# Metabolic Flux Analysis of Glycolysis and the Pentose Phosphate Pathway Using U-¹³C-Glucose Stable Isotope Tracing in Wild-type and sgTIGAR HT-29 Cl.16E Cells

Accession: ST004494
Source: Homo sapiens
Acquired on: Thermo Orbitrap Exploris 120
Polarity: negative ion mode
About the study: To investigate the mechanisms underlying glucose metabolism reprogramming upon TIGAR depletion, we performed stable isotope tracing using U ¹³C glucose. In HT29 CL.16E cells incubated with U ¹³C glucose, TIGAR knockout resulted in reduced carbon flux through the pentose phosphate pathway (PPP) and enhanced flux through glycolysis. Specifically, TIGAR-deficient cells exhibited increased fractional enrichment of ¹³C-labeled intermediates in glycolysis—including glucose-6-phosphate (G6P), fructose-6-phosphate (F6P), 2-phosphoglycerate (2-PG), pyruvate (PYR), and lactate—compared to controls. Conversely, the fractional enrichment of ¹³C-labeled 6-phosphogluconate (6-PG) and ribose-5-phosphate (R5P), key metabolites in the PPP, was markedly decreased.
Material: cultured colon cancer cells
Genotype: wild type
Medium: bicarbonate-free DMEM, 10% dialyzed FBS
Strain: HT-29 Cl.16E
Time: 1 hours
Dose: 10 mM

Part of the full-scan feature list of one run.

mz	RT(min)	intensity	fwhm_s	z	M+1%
321.2200	0.40	2.6e5	2	-	-
299.2592	0.41	1.9e6	4	-	-
776.5806	0.41	1.4e6	5	1	42
242.2207	0.41	1.3e6	3	-	-
354.2471	0.41	9.9e5	3	1	25
309.2047	0.41	6.9e5	2	-	-
748.5494	0.41	5.7e5	3	-	-
773.5463	0.41	5.5e5	4	1	72
534.2837	0.41	4.6e5	2	-	-
765.5037	0.41	4.0e5	3	1	49
323.2203	0.41	3.6e5	2	-	-
445.1869	0.41	3.3e5	2	-	-
800.5821	0.41	3.3e5	2	-	-
580.2683	0.41	3.2e5	2	-	-
298.1296	0.41	3.2e5	6	-	-
760.5128	0.41	3.1e5	3	-	-
821.5663	0.41	3.0e5	3	-	-
87.6166	0.41	2.6e5	3	-	-
736.4933	0.41	2.5e5	2	-	-
217.9764	0.41	1.5e6	1	-	-
764.5451	0.41	1.4e6	5	1	48
720.4975	0.41	1.1e6	4	-	-
802.5603	0.41	7.7e5	4	1	72
714.5076	0.41	6.7e5	4	-	-
349.1444	0.41	6.5e5	5	-	-
805.5794	0.41	5.1e5	4	-	-
843.5941	0.41	4.8e5	4	-	-
85.0043	0.41	3.9e5	24	-	-
742.5383	0.41	3.6e5	4	-	-
187.0975	0.41	3.3e5	2	-	-
114.0561	0.41	3.1e5	2	-	-
870.5473	0.41	2.6e5	3	-	-
343.2278	0.41	2.5e5	2	-	-
720.5175	0.41	2.4e5	2	-	-
249.1860	0.41	2.4e5	2	-	-
844.5324	0.41	1.9e5	4	-	-
736.5130	0.42	1.2e6	4	1	35
138.0196	0.42	7.8e5	1	-	-
799.5609	0.42	6.5e5	4	-	-
748.5285	0.42	5.5e5	5	-	-
778.5593	0.42	3.3e5	2	-	-
554.2524	0.42	2.4e5	2	-	-
285.2435	0.42	2.4e5	3	-	-
321.2435	0.42	2.1e5	2	-	-
213.1860	0.42	1.9e6	2	1	21
135.0452	0.42	1.1e6	2	-	-
144.0455	0.42	8.6e5	1	-	-
151.0401	0.42	6.9e5	2	-	-
300.2625	0.42	4.2e5	4	-	-
283.2279	0.42	2.6e5	3	-	-
373.1444	0.42	2.6e5	2	-	-
312.2262	0.42	2.1e5	3	-	-
351.1238	0.42	2.1e5	1	-	-
239.1289	0.43	1.8e6	2	-	-
168.9894	0.43	1.3e6	5	-	-
295.2279	0.43	9.2e5	4	1	29
207.1390	0.43	6.4e5	3	-	-
319.2279	0.43	5.0e5	4	-	-
273.1708	0.43	3.6e5	2	-	-
195.0663	0.43	3.3e5	1	-	-
317.2122	0.43	3.3e5	4	-	-
197.0203	0.43	2.8e5	2	-	-
295.1374	0.43	2.5e5	1	-	-
287.1501	0.43	2.3e5	2	-	-
717.5263	0.43	2.2e5	1	-	-
351.2154	0.43	1.9e5	2	-	-
121.0295	0.43	1.7e6	1	1	11
224.0564	0.43	9.2e5	2	-	-
223.1340	0.43	4.8e5	2	-	-
255.1966	0.43	3.8e5	3	-	-
293.2122	0.43	3.5e5	3	-	-
694.4661	0.43	3.2e5	4	1	38
250.1449	0.43	2.6e5	2	-	-
211.1703	0.43	2.2e5	2	-	-
698.5131	0.43	2.1e5	2	-	-
506.2523	0.43	2.1e5	1	-	-
734.4610	0.44	1.1e6	4	1	42
253.1446	0.44	4.8e5	3	-	-
715.5114	0.44	3.8e5	4	1	53
281.1734	0.44	3.6e5	2	-	-
201.0249	0.44	2.9e5	5	-	-
413.2091	0.44	2.6e5	3	-	-
168.0302	0.44	2.2e5	1	-	-
185.1546	0.44	1.6e6	1	1	17
708.4459	0.44	1.3e6	5	1	50
197.1547	0.44	1.1e6	3	1	19
706.4300	0.44	8.0e5	4	1	39
680.4144	0.44	4.9e5	5	-	-
225.0720	0.44	4.4e5	2	-	-
94.0047	0.44	4.3e5	2	-	-
73.0295	0.44	4.1e5	25	-	-
791.5199	0.44	2.7e5	2	-	-
277.1809	0.44	2.3e5	2	-	-
641.0905	0.44	2.1e5	8	-	-
388.2704	0.44	2.0e5	3	-	-
311.2228	0.44	8.3e5	4	-	-
285.1343	0.44	3.1e5	2	-	-
233.1546	0.44	2.9e5	3	-	-
314.1034	0.44	2.7e5	2	-	-
263.1652	0.44	2.6e5	2	-	-
287.1428	0.44	2.3e5	2	-	-
267.1966	0.44	2.0e5	3	-	-
328.1190	0.45	3.2e5	2	-	-
241.1809	0.45	3.1e5	3	-	-
167.0615	0.45	2.1e5	1	-	-
183.1390	0.45	3.1e5	4	-	-
354.1087	0.45	2.9e5	2	-	-
681.4177	0.45	2.1e5	4	-	-
230.9969	0.46	7.8e5	1	-	-
84.9907	0.46	3.7e5	2	-	-
313.1809	0.46	2.2e5	2	-	-
277.1445	0.46	7.7e5	2	1	22
761.5817	0.46	6.1e5	5	-	-
249.1496	0.46	5.5e5	2	-	-
630.3414	0.46	3.6e5	6	1	36
654.3412	0.46	3.0e5	4	-	-
591.3415	0.46	2.2e5	5	-	-
118.9925	0.47	6.4e5	1	-	-
182.0095	0.47	5.8e5	1	-	-
759.5656	0.47	4.5e5	5	1	46
315.1967	0.47	2.7e5	2	-	-
611.3310	0.47	2.6e5	4	-	-
257.2122	0.47	2.3e5	4	-	-
241.0731	0.47	1.3e6	2	1	13
251.1653	0.47	8.3e5	2	1	21
313.2385	0.47	5.3e5	5	-	-
606.3414	0.47	4.6e5	5	1	43
283.1340	0.47	3.1e5	3	-	-
632.3576	0.47	2.2e5	4	-	-
162.9824	0.48	1.4e6	1	-	-
93.0094	0.48	1.2e6	1	-	-
253.1235	0.48	3.9e5	2	1	27
227.1653	0.48	3.2e5	3	-	-
733.5504	0.48	2.4e5	5	-	-
146.9660	0.48	1.5e6	6	-	-
582.3418	0.48	1.2e6	5	1	30
309.1706	0.48	4.1e5	4	1	22
135.0452	0.48	3.7e5	2	-	-
762.5848	0.48	3.1e5	6	-	-
610.3625	0.48	2.7e5	5	-	-
594.3413	0.48	2.2e5	5	1	35
690.3600	0.48	2.1e5	5	-	-
563.3104	0.48	2.1e5	4	-	-
215.0020	0.49	1.7e6	2	1	9
295.1340	0.49	7.9e5	3	1	24
378.1534	0.49	3.3e5	2	-	-
534.3200	0.49	3.2e5	5	1	28
628.3258	0.49	2.4e5	6	1	45
273.1272	0.49	1.7e6	5	2	29
221.1547	0.49	1.2e6	2	1	15
375.1788	0.49	2.8e5	2	-	-
220.1468	0.49	2.3e5	3	-	-
547.2617	0.49	2.0e5	4	-	-
283.1915	0.49	6.1e5	4	1	17
169.1234	0.49	5.1e5	2	-	-
315.2541	0.49	4.0e5	4	1	25
98.9491	0.49	2.2e5	2	-	-
239.1264	0.50	1.1e6	2	1	9
554.3095	0.50	8.1e5	4	-	-
243.1966	0.50	2.8e5	3	-	-
237.1860	0.51	5.0e5	2	1	18
281.1759	0.51	3.3e5	3	1	20
143.1077	0.51	6.1e5	1	-	-
414.2134	0.51	5.3e5	3	1	18
213.1496	0.51	4.7e5	2	1	22
373.1041	0.51	4.4e5	3	1	22
281.1184	0.51	3.0e5	2	-	-
555.3128	0.51	2.2e5	3	-	-
172.0404	0.52	3.6e5	2	-	-
259.1115	0.52	2.7e5	2	-	-
159.0564	0.52	2.4e5	1	-	-
269.1395	0.52	1.5e6	2	1	21
610.2763	0.52	3.5e5	3	-	-
225.1496	0.52	3.0e5	4	-	-
121.0408	0.52	2.8e5	1	-	-
613.2508	0.52	2.7e5	4	1	31
107.0502	0.52	2.0e5	1	-	-
93.0458	0.52	2.0e5	1	-	-
297.1133	0.53	5.4e5	1	-	-
72.9931	0.53	3.8e5	2	-	-
203.0020	0.53	3.2e5	1	-	-
482.2946	0.53	2.8e5	3	-	-
193.0904	0.53	2.7e5	1	-	-
634.2761	0.53	2.7e5	3	1	36
229.1809	0.53	2.4e5	2	-	-
611.2348	0.53	2.1e5	3	-	-
270.2075	0.53	7.4e5	2	1	24
285.2071	0.53	7.2e5	2	1	21
289.1657	0.53	5.1e5	2	-	-
134.8947	0.53	4.2e5	5	-	-
199.1340	0.53	3.6e5	2	-	-
129.0558	0.53	3.4e5	2	-	-
226.0179	0.53	3.0e5	1	-	-
225.1107	0.53	2.8e5	1	-	-
273.1342	0.53	2.4e5	3	-	-
504.2733	0.54	1.1e6	3	1	27
530.2892	0.54	9.2e5	4	1	36
300.0878	0.54	6.2e5	1	-	-
359.0884	0.54	5.0e5	2	1	17
883.5348	0.54	3.9e5	2	1	60
480.2732	0.54	2.9e5	4	-	-
608.2606	0.54	2.9e5	3	1	36
664.3814	0.54	2.7e5	2	-	-
588.2920	0.54	2.6e5	3	-	-
859.5344	0.54	2.1e5	2	1	51
909.5499	0.54	1.9e5	2	-	-
602.3464	0.54	1.1e6	2	1	24
626.3463	0.54	9.6e5	2	1	41
758.4977	0.54	9.1e5	2	1	52
568.3621	0.54	8.5e5	2	1	28
786.5292	0.54	7.8e5	3	1	53
506.3249	0.54	7.7e5	2	1	26
833.5185	0.54	7.5e5	2	1	45
628.3624	0.54	6.9e5	2	1	52
215.1653	0.54	6.7e5	1	-	-
807.5032	0.54	6.6e5	2	1	54
508.3409	0.54	6.2e5	2	1	21
297.1343	0.54	6.2e5	1	-	-
604.3623	0.54	6.1e5	2	1	27
835.5346	0.54	6.0e5	2	1	45
563.3467	0.54	5.9e5	2	1	28
566.3828	0.54	5.9e5	2	1	28
760.5139	0.54	5.8e5	2	1	52
335.1477	0.54	5.6e5	1	-	-
732.4820	0.54	5.6e5	2	1	48
256.1918	0.54	4.7e5	1	-	-
861.5499	0.54	4.4e5	2	1	44
267.1027	0.54	4.2e5	1	-	-
583.3353	0.54	4.2e5	2	-	-
538.3516	0.54	4.1e5	3	-	-
225.1860	0.54	4.1e5	2	-	-
492.3459	0.54	4.0e5	3	1	27
509.2883	0.54	4.0e5	2	1	40
502.2575	0.54	4.0e5	2	1	26
568.3985	0.54	3.9e5	2	-	-
367.1550	0.54	3.7e5	2	-	-
565.3619	0.54	3.5e5	2	1	36
241.1446	0.54	3.4e5	3	-	-
885.5503	0.54	3.3e5	2	1	68
492.2731	0.54	3.2e5	3	-	-
881.5189	0.54	3.2e5	2	1	57
327.2177	0.54	2.9e5	2	-	-
662.3652	0.54	2.9e5	2	-	-
201.1132	0.54	2.9e5	2	-	-
585.3521	0.54	2.7e5	2	-	-
857.5185	0.54	2.4e5	2	-	-
560.2609	0.54	2.3e5	2	-	-
726.4567	0.54	2.1e5	3	-	-
365.1176	0.54	1.2e6	1	-	-
464.3146	0.54	1.2e6	1	1	22
540.3671	0.54	1.0e6	2	1	28
401.0878	0.54	8.7e5	1	-	-
537.3310	0.54	8.1e5	2	1	29
287.2228	0.54	7.3e5	1	1	21
163.0612	0.54	6.9e5	1	-	-
557.3205	0.54	6.6e5	2	-	-
540.3307	0.54	6.0e5	2	-	-
277.0176	0.54	6.0e5	1	-	-
578.3464	0.54	5.9e5	2	1	38
636.3494	0.54	5.5e5	2	1	28
566.3462	0.54	5.1e5	2	1	33
185.1183	0.54	4.9e5	1	-	-
462.2991	0.54	4.9e5	1	1	32
249.0323	0.54	4.0e5	1	-	-
600.3310	0.54	3.9e5	2	1	38
198.0772	0.54	3.5e5	1	-	-
483.1695	0.54	3.4e5	1	-	-
339.0407	0.54	3.3e5	1	-	-
450.2990	0.54	3.2e5	1	-	-
251.1078	0.54	3.0e5	1	-	-
227.1289	0.54	3.0e5	1	-	-
94.0298	0.54	2.5e5	1	-	-
341.0378	0.54	2.5e5	1	-	-
805.4869	0.54	2.4e5	2	1	74
281.1395	0.54	2.3e5	1	-	-
257.1395	0.54	2.2e5	4	-	-
535.3153	0.54	2.2e5	2	-	-
229.1445	0.54	2.2e5	1	-	-
753.4197	0.54	2.1e5	1	-	-
435.2516	0.54	2.1e5	2	-	-
283.1550	0.54	2.1e5	2	-	-
466.3303	0.54	2.0e5	2	-	-
255.1602	0.54	2.0e5	2	-	-
608.3924	0.54	2.0e5	3	-	-
409.2360	0.54	1.9e5	2	-	-
526.3147	0.55	1.4e6	2	1	30
285.1262	0.55	1.3e6	1	1	13
221.0819	0.55	1.2e6	1	-	-
329.1905	0.55	1.1e6	1	1	17
514.3246	0.55	1.0e6	2	1	33
526.2943	0.55	1.0e6	2	1	35
452.2782	0.55	8.6e5	2	1	27
287.1401	0.55	7.9e5	1	-	-
699.4170	0.55	5.3e5	2	1	40
255.1027	0.55	5.0e5	1	-	-
345.2282	0.55	5.0e5	1	-	-
177.0921	0.55	4.7e5	1	-	-
476.2783	0.55	4.6e5	2	1	27
502.2942	0.55	4.5e5	1	-	-
173.1183	0.55	4.4e5	1	-	-
444.1875	0.55	4.3e5	1	-	-
296.0822	0.55	4.1e5	1	-	-
713.3969	0.55	3.9e5	2	-	-
295.1551	0.55	3.6e5	1	-	-
343.2125	0.55	3.6e5	2	-	-
129.0922	0.55	3.3e5	1	-	-
123.9021	0.55	3.1e5	1	-	-
740.4928	0.55	3.0e5	2	1	39
301.2020	0.55	3.0e5	1	-	-
408.2240	0.55	3.0e5	1	-	-
639.3961	0.55	2.9e5	2	-	-
227.0132	0.55	2.7e5	2	-	-
466.1694	0.55	2.6e5	1	-	-
331.2490	0.55	2.4e5	1	-	-
676.3831	0.55	2.4e5	2	-	-
725.3881	0.55	2.3e5	2	-	-
93.0346	0.55	2.2e5	1	-	-
121.0295	0.55	2.2e5	2	-	-
401.0987	0.55	2.1e5	2	-	-
450.2626	0.55	1.5e6	2	1	22
134.0473	0.55	8.9e5	1	-	-
433.0167	0.55	5.0e5	1	-	-
777.4495	0.55	4.5e5	2	1	51
397.1868	0.55	4.3e5	2	1	25
396.0871	0.55	3.3e5	1	-	-
158.0612	0.55	3.0e5	2	-	-
463.1949	0.55	2.7e5	1	-	-
264.1581	0.55	2.4e5	1	-	-
828.4243	0.55	2.4e5	1	-	-
653.3753	0.55	2.1e5	2	-	-
281.0594	0.55	2.1e5	1	-	-
259.1914	0.55	2.0e5	1	-	-
171.0598	0.56	1.3e6	2	-	-
667.1902	0.56	1.1e6	1	1	49
201.0255	0.56	4.7e5	5	1	19
689.1719	0.56	3.8e5	1	-	-
514.1403	0.56	3.3e5	1	1	28
389.0269	0.56	3.3e5	1	-	-
355.0733	0.56	3.3e5	2	-	-
71.9914	0.56	2.7e5	1	-	-
391.0501	0.56	2.5e5	1	-	-
76.0028	0.56	2.1e5	1	-	-
188.0387	0.56	6.9e5	2	-	-
171.1027	0.56	4.0e5	3	-	-
751.4338	0.56	3.6e5	3	1	52
664.4193	0.56	2.1e5	2	-	-
116.9286	0.57	6.0e5	1	-	-
307.1123	0.58	2.5e5	5	-	-
188.9863	0.58	7.6e5	1	1	6
192.0489	0.60	6.6e5	4	-	-
168.9894	0.61	8.3e5	2	-	-
154.9474	0.63	2.3e5	38	-	-
158.9391	0.64	2.3e5	64	-	-
168.9894	0.67	8.7e5	4	-	-
192.0488	0.68	4.6e5	2	-	-
112.0517	0.69	3.7e5	9	-	-
141.0170	0.70	1.9e6	7	-	-
223.0284	0.70	1.4e6	8	-	-
116.9286	0.70	8.9e5	14	-	-
119.9470	0.70	2.5e5	9	-	-
192.0488	0.74	6.7e5	4	-	-
168.9894	0.75	8.2e5	1	-	-
129.0557	0.75	4.3e5	2	-	-
168.9894	0.77	8.2e5	5	-	-
182.0458	0.77	2.9e5	1	-	-
192.0489	0.79	9.6e5	4	1	10
101.0608	0.80	3.4e5	4	1	9
182.0459	0.81	7.5e5	6	1	10
115.0765	0.81	2.9e5	7	-	-
141.0170	0.82	1.9e6	2	-	-
111.0200	0.82	7.0e5	2	1	4
112.0517	0.83	3.5e5	1	-	-
73.0295	0.83	2.9e5	6	-	-
371.0594	0.83	3.6e5	14	-	-
143.9915	0.84	3.2e5	18	-	-
112.0517	0.86	3.3e5	3	-	-
143.9915	0.86	3.1e5	4	-	-
129.0558	0.87	1.2e6	8	-	-
214.0333	0.88	2.5e5	8	-	-
194.9058	0.89	1.9e5	55	-	-
141.0170	0.90	1.9e6	6	-	-
165.0782	0.90	2.4e5	6	-	-
80.9652	0.91	4.1e5	2	-	-
73.0295	0.91	3.0e5	3	-	-
95.0251	0.91	2.1e5	3	-	-
112.0517	0.94	3.3e5	2	-	-
73.0295	0.94	3.1e5	3	1	6
168.9894	0.94	8.3e5	7	-	-
143.9915	0.94	3.5e5	4	-	-
122.0612	0.95	3.8e5	2	-	-
142.0874	0.95	2.7e5	10	1	10
116.9286	0.96	9.6e5	15	-	-
168.9894	0.97	7.8e5	1	-	-
122.0612	0.97	4.1e5	4	1	8
119.9470	0.97	3.0e5	21	-	-
167.0543	0.97	2.3e5	5	-	-
138.0561	0.98	4.4e5	5	1	8
143.9915	0.99	3.6e5	2	-	-
112.0517	0.99	3.4e5	4	-	-
73.0295	1.00	3.1e5	3	-	-
